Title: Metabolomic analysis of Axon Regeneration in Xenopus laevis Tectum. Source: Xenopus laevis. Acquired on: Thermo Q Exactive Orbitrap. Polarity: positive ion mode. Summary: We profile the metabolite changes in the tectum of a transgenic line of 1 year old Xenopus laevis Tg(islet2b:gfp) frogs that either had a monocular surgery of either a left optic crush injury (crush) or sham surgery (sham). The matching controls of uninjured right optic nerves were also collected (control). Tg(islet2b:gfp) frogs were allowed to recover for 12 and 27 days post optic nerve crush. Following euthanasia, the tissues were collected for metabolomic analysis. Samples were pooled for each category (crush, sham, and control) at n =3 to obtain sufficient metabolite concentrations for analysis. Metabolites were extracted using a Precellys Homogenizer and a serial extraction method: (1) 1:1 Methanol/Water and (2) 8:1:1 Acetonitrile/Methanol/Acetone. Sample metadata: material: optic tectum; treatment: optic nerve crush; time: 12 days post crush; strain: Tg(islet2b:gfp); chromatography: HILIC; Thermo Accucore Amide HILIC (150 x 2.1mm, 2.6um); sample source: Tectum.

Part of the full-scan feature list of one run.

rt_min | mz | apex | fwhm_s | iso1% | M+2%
2.18 | 88.1125 | 1.2e7 | 4 | - | -
2.18 | 453.2083 | 1.1e7 | 4 | 18 | -
2.18 | 409.1823 | 1.1e7 | 4 | 18 | -
2.18 | 374.3406 | 1.1e7 | 4 | 23 | 3
2.18 | 113.1074 | 1.1e7 | 4 | 5 | -
2.18 | 365.1562 | 1.0e7 | 4 | 14 | -
2.18 | 497.2344 | 1.0e7 | 4 | 22 | -
2.18 | 349.1822 | 9.6e6 | 4 | 13 | -
2.18 | 105.1105 | 9.5e6 | 4 | - | -
2.18 | 167.1539 | 9.1e6 | 4 | - | -
2.18 | 261.1302 | 9.1e6 | 4 | - | -
2.18 | 696.4358 | 9.0e6 | 4 | 36 | 9
2.18 | 541.2606 | 8.6e6 | 4 | 25 | -
2.18 | 393.2083 | 8.5e6 | 4 | 18 | -
2.18 | 585.2867 | 8.5e6 | 4 | 26 | -
2.18 | 119.0854 | 8.2e6 | 4 | 8 | -
2.18 | 629.3128 | 7.4e6 | 4 | 30 | -
2.18 | 279.0926 | 7.0e6 | 4 | 19 | -
2.18 | 256.1747 | 7.0e6 | 4 | 9 | -
2.18 | 437.2345 | 6.6e6 | 4 | 20 | -
2.18 | 673.3390 | 6.4e6 | 4 | 32 | 6
2.18 | 217.1041 | 6.2e6 | 4 | - | -
2.18 | 481.2606 | 5.8e6 | 4 | 16 | -
2.18 | 300.3252 | 5.7e6 | 4 | 16 | -
2.18 | 95.0607 | 5.4e6 | 4 | - | -
2.18 | 263.0882 | 5.4e6 | 4 | 17 | -
2.18 | 282.3148 | 5.2e6 | 4 | - | -
2.18 | 205.0790 | 5.1e6 | 5 | - | -
2.18 | 316.2110 | 5.1e6 | 4 | 16 | -
2.18 | 321.1302 | 5.0e6 | 5 | - | -
2.18 | 337.2395 | 4.9e6 | 4 | 13 | -
2.18 | 233.2006 | 4.6e6 | 4 | 15 | -
2.18 | 525.2868 | 4.2e6 | 4 | 23 | -
2.18 | 569.3128 | 4.1e6 | 4 | 30 | -
2.18 | 353.1443 | 4.1e6 | 5 | 31 | -
2.18 | 286.3370 | 3.7e6 | 4 | - | -
2.18 | 613.3389 | 3.5e6 | 4 | 26 | -
2.18 | 277.1041 | 3.5e6 | 4 | - | -
2.18 | 284.2060 | 3.4e6 | 4 | 15 | -
2.18 | 318.2913 | 3.4e6 | 4 | 26 | 28
2.18 | 328.2320 | 3.3e6 | 5 | 18 | -
2.18 | 576.4091 | 3.2e6 | 4 | 34 | -
2.18 | 91.0544 | 3.2e6 | 4 | - | -
2.18 | 717.3651 | 3.1e6 | 4 | - | -
2.18 | 532.3829 | 3.0e6 | 4 | 33 | -
2.18 | 388.3926 | 3.0e6 | 4 | 39 | -
2.18 | 118.1226 | 3.0e6 | 4 | - | -
2.18 | 273.1664 | 3.0e6 | 4 | - | -
2.18 | 333.3289 | 2.9e6 | 4 | 10 | -
2.18 | 203.1750 | 2.8e6 | 4 | - | -
2.18 | 125.1072 | 2.8e6 | 4 | - | -
2.18 | 620.4352 | 2.8e6 | 4 | 35 | -
2.18 | 177.0879 | 2.6e6 | 4 | - | -
2.18 | 657.3650 | 2.5e6 | 4 | 35 | -
2.18 | 298.1852 | 2.5e6 | 4 | 18 | -
2.18 | 87.0921 | 2.5e6 | 4 | - | -
2.18 | 352.1813 | 2.4e6 | 5 | 17 | -
2.18 | 610.3700 | 2.4e6 | 4 | 29 | 31
2.18 | 326.3772 | 2.4e6 | 5 | - | -
2.18 | 100.1123 | 2.4e6 | 4 | - | -
2.18 | 118.0863 | 2.2e6 | 4 | - | -
2.18 | 306.1595 | 2.1e6 | 5 | - | -
2.18 | 372.2581 | 2.1e6 | 5 | - | -
2.18 | 139.1227 | 2.1e6 | 4 | - | -
2.18 | 81.0452 | 2.1e6 | 4 | - | -
2.18 | 75.1003 | 2.0e6 | 4 | - | -
2.18 | 103.0949 | 2.0e6 | 4 | - | -
2.18 | 102.1279 | 2.0e6 | 3 | - | -
2.18 | 566.3440 | 2.0e6 | 4 | 31 | 26
2.18 | 132.1017 | 2.0e6 | 4 | - | -
2.18 | 324.1503 | 1.9e6 | 5 | 22 | -
2.18 | 277.1133 | 1.9e6 | 5 | - | -
2.42 | 332.3305 | 5.3e8 | 3 | 25 | 3
2.42 | 284.3307 | 1.9e8 | 3 | 21 | 2
2.42 | 360.3618 | 1.0e8 | 3 | 26 | 3
2.42 | 304.2994 | 7.9e7 | 3 | 22 | 2
2.42 | 346.3098 | 4.7e7 | 4 | 25 | 3
2.42 | 74.0970 | 4.4e7 | 3 | 4 | -
2.42 | 136.0617 | 2.6e7 | 4 | 5 | -
2.42 | 83.0609 | 2.4e7 | 4 | 4 | -
2.42 | 256.2995 | 1.8e7 | 3 | 20 | -
2.42 | 374.3410 | 1.6e7 | 4 | 28 | 3
2.42 | 146.1174 | 1.5e7 | 4 | - | -
2.42 | 388.2532 | 1.2e7 | 4 | 15 | -
2.42 | 298.3100 | 1.2e7 | 3 | 19 | -
2.42 | 88.1126 | 1.2e7 | 4 | - | -
2.42 | 344.2273 | 1.2e7 | 4 | 13 | -
2.42 | 105.1106 | 1.2e7 | 3 | - | -
2.42 | 432.2794 | 1.1e7 | 4 | 17 | 3
2.42 | 305.1566 | 1.0e7 | 3 | 12 | -
2.42 | 113.1075 | 1.0e7 | 4 | 7 | -
2.42 | 167.1542 | 1.0e7 | 3 | 9 | -
2.42 | 300.2012 | 9.3e6 | 4 | 12 | -
2.42 | 119.0855 | 9.0e6 | 3 | 8 | -
2.42 | 476.3055 | 8.8e6 | 5 | 20 | 1
2.42 | 279.0929 | 7.8e6 | 3 | 17 | -
2.42 | 520.3317 | 7.4e6 | 5 | 22 | 4
2.42 | 365.1567 | 7.3e6 | 3 | 15 | -
2.42 | 409.1828 | 7.1e6 | 3 | 17 | -
2.42 | 261.1305 | 7.0e6 | 3 | - | -
